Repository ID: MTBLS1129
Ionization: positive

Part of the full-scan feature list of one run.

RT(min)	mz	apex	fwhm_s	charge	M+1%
5.58	288.200	2.4e4	3	1	15
5.59	257.979	4.0e3	3	-	-
5.59	272.936	9.0e3	2	-	-
5.59	231.910	5.9e3	2	-	-
5.59	627.533	4.8e3	124	-	-
5.60	455.384	1.2e4	3	1	30
5.60	426.262	1.1e4	3	1	21
5.62	382.317	9.5e3	4	1	21
5.62	175.133	5.6e3	4	-	-
5.62	149.060	3.3e4	3	1	9
5.62	353.079	1.4e4	4	1	17
5.62	338.300	6.3e3	3	-	-
5.63	104.107	2.3e4	4	-	-
5.63	337.435	1.8e4	3	-	-
5.63	253.633	1.7e4	3	2	26
5.63	490.289	7.7e3	3	-	-
5.63	399.075	7.5e3	3	1	27
5.63	552.261	6.6e3	3	1	30
5.63	295.609	3.9e3	3	2	37
5.63	270.316	8.9e3	3	1	20
5.63	231.907	5.6e3	2	-	-
5.64	357.277	5.0e3	3	1	28
5.65	257.979	4.1e3	19	-	-
5.65	272.936	8.9e3	2	-	-
5.66	61.008	5.7e3	137	-	-
5.66	452.277	4.3e3	4	1	22
5.67	500.276	4.7e3	3	-	-
5.68	518.325	7.3e3	4	1	31
5.69	494.322	2.0e4	4	1	23
5.69	239.966	1.0e4	14	-	-
5.69	542.323	8.4e3	3	1	26
5.69	350.254	5.6e3	5	-	-
5.69	231.907	5.4e3	9	-	-
5.74	284.292	1.8e4	3	1	16
5.74	322.271	1.5e4	3	1	19
5.74	252.269	8.3e3	3	1	20
5.74	264.268	6.2e3	3	-	-
5.74	149.060	8.8e3	3	-	-
5.76	760.581	5.0e3	11	-	-
5.76	445.339	5.0e3	4	1	30
5.77	239.969	9.9e3	3	-	-
5.77	393.262	4.4e3	4	1	21
5.77	447.179	6.0e3	3	-	-
5.77	410.266	5.6e3	3	1	25
5.78	416.338	2.2e4	3	1	21
5.78	490.223	7.1e3	3	-	-
5.78	474.258	6.5e3	4	1	26
5.78	434.267	4.6e3	3	1	24
5.78	311.257	4.4e3	4	1	20
5.78	126.992	4.1e3	5	-	-
5.79	245.615	7.0e3	4	2	23
5.80	516.307	1.6e4	4	1	21
5.80	243.286	6.0e3	3	-	-
5.80	308.615	4.9e3	5	-	-
5.80	374.321	4.7e3	4	1	22
5.81	266.641	3.1e4	4	-	-
5.81	578.277	1.0e4	4	1	29
5.81	272.936	7.9e3	3	-	-
5.83	482.326	9.9e3	3	-	-
5.83	272.933	8.7e3	8	-	-
5.83	255.193	2.2e4	3	1	12
5.83	126.989	4.2e3	30	-	-
5.84	304.300	2.6e4	3	1	20
5.84	258.278	1.1e4	3	1	18
5.85	277.236	6.5e3	3	-	-
5.85	330.129	4.5e3	4	-	-
5.85	659.246	9.1e3	4	1	28
5.85	643.283	4.8e3	5	1	35
5.86	343.245	2.2e4	3	1	17
5.86	321.262	1.2e4	3	-	-
5.86	511.158	1.4e4	4	1	22
5.86	527.131	9.7e3	3	1	24
5.87	272.936	8.0e3	2	-	-
5.87	256.299	4.3e3	4	1	22
5.88	239.966	1.0e4	8	-	-
5.88	760.581	5.0e3	11	-	-
5.88	258.623	4.6e3	3	2	27
5.88	500.272	4.2e3	3	1	26
5.89	302.306	5.7e3	3	1	21
5.91	502.293	2.3e4	3	1	23
5.91	415.353	1.7e4	3	1	23
5.91	520.575	1.6e4	3	-	-
5.91	321.623	1.0e4	3	2	38
5.91	271.660	7.7e3	3	2	43
5.91	621.283	6.8e3	3	1	31
5.91	319.195	5.1e3	4	1	20
5.91	313.635	4.2e3	3	2	46
5.92	240.099	5.1e3	3	-	-
5.93	291.646	1.0e4	4	2	31
5.93	440.275	4.2e3	3	-	-
5.95	442.354	1.1e4	4	1	27
5.96	635.249	9.3e3	4	1	28
5.96	579.292	1.1e4	4	1	27
5.96	239.969	8.9e3	4	-	-
5.96	260.641	8.9e3	3	-	-
5.96	619.284	6.6e3	4	1	32
5.97	619.278	6.3e3	3	1	34
5.97	548.275	4.9e3	3	1	28
5.97	570.279	4.7e3	2	1	35
5.97	282.625	4.2e3	3	-	-
